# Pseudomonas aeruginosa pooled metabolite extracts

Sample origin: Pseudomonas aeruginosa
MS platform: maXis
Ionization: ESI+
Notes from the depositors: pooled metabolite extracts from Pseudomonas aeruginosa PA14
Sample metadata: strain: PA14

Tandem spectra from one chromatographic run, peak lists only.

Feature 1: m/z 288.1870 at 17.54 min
146.0602|7
174.0542|4
175.0628|32
176.0668|5
186.0553|14
188.0704|9
202.0859|3
286.1803|100

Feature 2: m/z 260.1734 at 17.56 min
146.0596|4
175.0625|100
176.0671|12
188.0700|10
258.1487|14

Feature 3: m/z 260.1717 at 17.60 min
146.0598|5
147.0673|5
175.0625|100
176.0668|14
186.0546|5
188.0702|10
189.0780|5
258.1486|17

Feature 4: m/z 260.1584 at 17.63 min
175.0626|100
176.0664|10
186.0546|5
188.0700|10
189.0770|5
258.1487|13

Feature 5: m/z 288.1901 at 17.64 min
146.0599|5
174.0544|5
175.0623|29
176.0665|5
186.0543|10
188.0700|8
189.0765|3
202.0855|3
286.1797|100

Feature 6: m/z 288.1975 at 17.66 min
146.0604|1
174.0555|1
175.0629|7
176.0679|1
186.0551|2
188.0707|2
202.0859|1
286.1808|22
288.1967|100

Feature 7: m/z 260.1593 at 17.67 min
146.0600|5
175.0627|100
176.0677|11
186.0552|5
188.0702|10
189.0773|5
258.1489|17

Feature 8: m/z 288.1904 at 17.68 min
146.0600|4
174.0549|5
175.0627|31
176.0667|4
186.0548|10
188.0708|8
189.0781|3
202.0863|2
286.1806|100

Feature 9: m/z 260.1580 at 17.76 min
147.0678|5
175.0627|100
176.0672|11
188.0705|10
258.1489|17

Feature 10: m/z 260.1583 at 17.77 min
147.0674|5
175.0627|100
176.0676|10
188.0708|9
258.1495|15

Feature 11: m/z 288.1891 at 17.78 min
146.0598|5
174.0547|4
175.0627|29
176.0679|3
186.0549|12
187.0579|2
188.0705|7
202.0864|3
286.1803|100

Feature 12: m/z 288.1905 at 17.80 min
146.0594|6
174.0543|5
175.0627|33
176.0677|4
186.0549|12
187.0588|3
188.0699|6
202.0855|3
286.1802|100

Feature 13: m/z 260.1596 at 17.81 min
146.0602|5
175.0629|100
176.0672|10
188.0708|11
258.1487|17

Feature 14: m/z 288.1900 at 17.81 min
146.0602|4
174.0544|4
175.0627|29
176.0679|4
186.0549|12
188.0702|8
189.0771|2
286.1804|100

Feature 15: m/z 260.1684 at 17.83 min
147.0680|1
175.0629|10
176.0669|1
186.0548|1
188.0710|1
258.1490|2
260.1651|100

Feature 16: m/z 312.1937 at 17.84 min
146.0599|29
174.0546|22
175.0627|61
184.0758|20
185.0826|15
188.0703|41
312.1965|100

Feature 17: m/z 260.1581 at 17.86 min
147.0680|6
175.0631|100
176.0677|11
186.0551|5
188.0710|11
189.0780|5
258.1499|14

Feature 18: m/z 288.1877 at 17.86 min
146.0602|3
174.0552|5
175.0627|31
176.0677|4
186.0550|12
188.0709|8
202.0859|3
286.1805|100

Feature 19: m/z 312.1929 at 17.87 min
146.0598|31
174.0548|16
175.0627|50
184.0759|27
185.0829|15
188.0704|38
196.0755|14
312.1959|100

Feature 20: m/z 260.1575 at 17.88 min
146.0602|5
147.0679|5
175.0629|100
176.0670|9
188.0708|11
258.1492|13

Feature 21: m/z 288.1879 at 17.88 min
146.0602|4
174.0551|4
175.0626|32
176.0667|3
186.0549|11
187.0586|2
188.0707|8
189.0772|2
202.0861|3
286.1804|100

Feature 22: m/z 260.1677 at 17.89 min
175.0625|10
176.0661|1
188.0697|1
258.1486|1
260.1646|100

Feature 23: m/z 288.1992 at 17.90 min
146.0599|1
174.0543|1
175.0625|7
176.0678|1
186.0547|2
187.0585|1
188.0704|2
189.0763|1
201.0778|1
286.1800|22
288.1960|100

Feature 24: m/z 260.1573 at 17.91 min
175.0627|100
176.0668|11
188.0703|9
258.1482|16

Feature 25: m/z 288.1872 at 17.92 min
146.0602|4
174.0548|4
175.0626|29
176.0674|4
186.0555|12
188.0705|7
202.0869|2
286.1807|100

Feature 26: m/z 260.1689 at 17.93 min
175.0628|11
176.0676|1
188.0704|1
189.0771|1
258.1490|2
260.1649|100

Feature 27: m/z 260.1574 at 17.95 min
175.0624|100
176.0664|12
186.0546|6
188.0701|10
189.0770|6
258.1485|16

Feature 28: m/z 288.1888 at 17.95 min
146.0596|4
174.0547|3
175.0624|30
176.0672|5
186.0545|11
188.0701|8
202.0853|3
286.1798|100

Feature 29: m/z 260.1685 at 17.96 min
146.0598|1
147.0675|1
175.0626|11
176.0667|1
188.0700|1
258.1490|1
260.1648|100

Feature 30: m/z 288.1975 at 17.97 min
146.0606|1
174.0544|1
175.0625|7
176.0677|1
186.0547|2
187.0583|1
188.0702|2
189.0766|1
202.0858|1
286.1804|21
288.1961|100

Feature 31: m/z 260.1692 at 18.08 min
147.0680|6
175.0627|100
176.0671|11
186.0545|5
188.0707|10
258.1489|16

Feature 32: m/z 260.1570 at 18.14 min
175.0628|100
176.0677|13
186.0560|5
188.0707|11
258.1490|17

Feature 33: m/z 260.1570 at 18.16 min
147.0677|5
175.0627|100
176.0668|11
188.0701|10
189.0768|5
258.1489|15

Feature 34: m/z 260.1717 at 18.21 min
146.0595|5
147.0674|5
175.0625|100
176.0668|11
188.0704|13
258.1485|13

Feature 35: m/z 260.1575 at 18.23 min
147.0675|5
175.0627|100
176.0668|12
188.0706|9
189.0778|5
258.1490|14

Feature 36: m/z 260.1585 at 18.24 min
147.0675|5
175.0627|100
176.0666|12
188.0707|10
258.1490|14

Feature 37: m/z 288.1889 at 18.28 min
146.0598|3
174.0548|4
175.0626|29
176.0675|4
186.0549|13
188.0709|6
202.0860|4
286.1807|100

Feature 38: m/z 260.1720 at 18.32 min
146.0597|5
147.0675|5
175.0625|100
176.0670|10
188.0704|11
258.1491|14

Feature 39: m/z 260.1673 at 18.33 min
147.0673|1
175.0624|10
176.0670|1
186.0547|1
188.0702|1
258.1482|1
260.1643|100

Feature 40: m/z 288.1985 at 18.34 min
146.0596|1
174.0544|1
175.0625|7
176.0675|1
186.0546|3
187.0589|1
188.0704|2
189.0764|1
202.0861|1
286.1803|22
288.1962|100

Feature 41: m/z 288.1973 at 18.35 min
146.0599|1
174.0547|1
175.0626|7
176.0676|1
186.0547|2
188.0703|2
189.0768|1
202.0864|1
286.1804|21
288.1963|100

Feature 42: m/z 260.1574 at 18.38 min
147.0676|7
175.0628|100
176.0670|12
188.0703|11
258.1487|16

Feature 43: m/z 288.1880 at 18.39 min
146.0597|4
174.0546|4
175.0626|32
176.0671|4
186.0545|12
187.0588|3
188.0706|6
202.0856|3
286.1803|100

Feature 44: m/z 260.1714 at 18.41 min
146.0605|4
147.0677|5
175.0626|100
176.0670|9
186.0544|5
188.0707|8
258.1486|12

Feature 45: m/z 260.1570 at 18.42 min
146.0597|5
147.0680|7
175.0627|100
176.0667|10
188.0705|10
258.1486|15

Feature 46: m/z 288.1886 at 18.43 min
146.0599|5
174.0552|4
175.0627|33
176.0680|4
186.0549|14
188.0703|9
189.0764|3
202.0858|3
286.1805|100

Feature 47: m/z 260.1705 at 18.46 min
147.0675|5
175.0627|100
176.0672|10
188.0700|10
258.1486|12

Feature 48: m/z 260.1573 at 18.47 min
146.0597|5
147.0675|6
175.0626|100
176.0667|10
186.0548|5
188.0702|9
258.1487|15

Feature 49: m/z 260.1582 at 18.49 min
147.0678|6
175.0630|100
176.0670|13
188.0702|9
258.1490|15

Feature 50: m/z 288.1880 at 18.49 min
146.0600|5
174.0546|5
175.0628|32
176.0674|5
186.0550|12
188.0711|8
189.0770|3
201.0783|3
202.0861|3
286.1807|100

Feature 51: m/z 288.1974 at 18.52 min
146.0601|1
174.0548|1
175.0626|6
176.0677|1
186.0549|3
187.0583|1
188.0706|1
202.0865|1
286.1805|22
288.1961|100

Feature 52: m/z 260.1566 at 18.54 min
146.0604|5
175.0630|100
176.0674|12
188.0712|9
258.1491|15

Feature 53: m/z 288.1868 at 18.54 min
146.0600|4
174.0544|4
175.0631|30
176.0681|3
186.0551|11
188.0707|6
189.0770|3
202.0871|2
286.1810|100

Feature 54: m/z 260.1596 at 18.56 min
146.0598|5
147.0673|5
175.0628|100
176.0666|12
188.0703|10
258.1491|17

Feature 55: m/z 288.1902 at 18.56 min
146.0600|4
174.0540|3
175.0624|28
176.0667|4
186.0550|12
188.0705|8
189.0773|3
202.0857|2
286.1805|100

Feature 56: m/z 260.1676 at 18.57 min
175.0623|10
176.0665|1
188.0702|1
258.1487|2
260.1644|100

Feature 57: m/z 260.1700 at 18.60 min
146.0601|5
147.0674|5
175.0630|100
176.0677|13
188.0705|9
258.1486|11

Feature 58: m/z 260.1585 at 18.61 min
147.0677|5
175.0632|100
176.0670|9
186.0557|5
188.0708|12
189.0784|6
258.1494|15

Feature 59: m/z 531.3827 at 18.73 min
135.1166|8
153.1274|18
163.1481|12
171.1379|10
181.1586|12
199.1696|7
531.3874|100

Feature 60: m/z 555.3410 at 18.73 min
169.0471|10
187.0578|8
211.1306|63
212.1338|5
239.1617|13
357.1886|64
358.1921|11
385.2204|11
386.2230|2
409.2931|100
410.2962|22
411.2079|3
411.2982|3

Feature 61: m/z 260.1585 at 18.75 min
147.0679|5
175.0632|100
176.0673|9
188.0713|10
258.1492|15

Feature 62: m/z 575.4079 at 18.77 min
379.1705|12
380.1731|2
407.2005|2
575.4131|100

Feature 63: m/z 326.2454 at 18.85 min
159.0674|1
172.0755|1
184.0756|1
185.0832|4
186.0903|1
326.2479|100
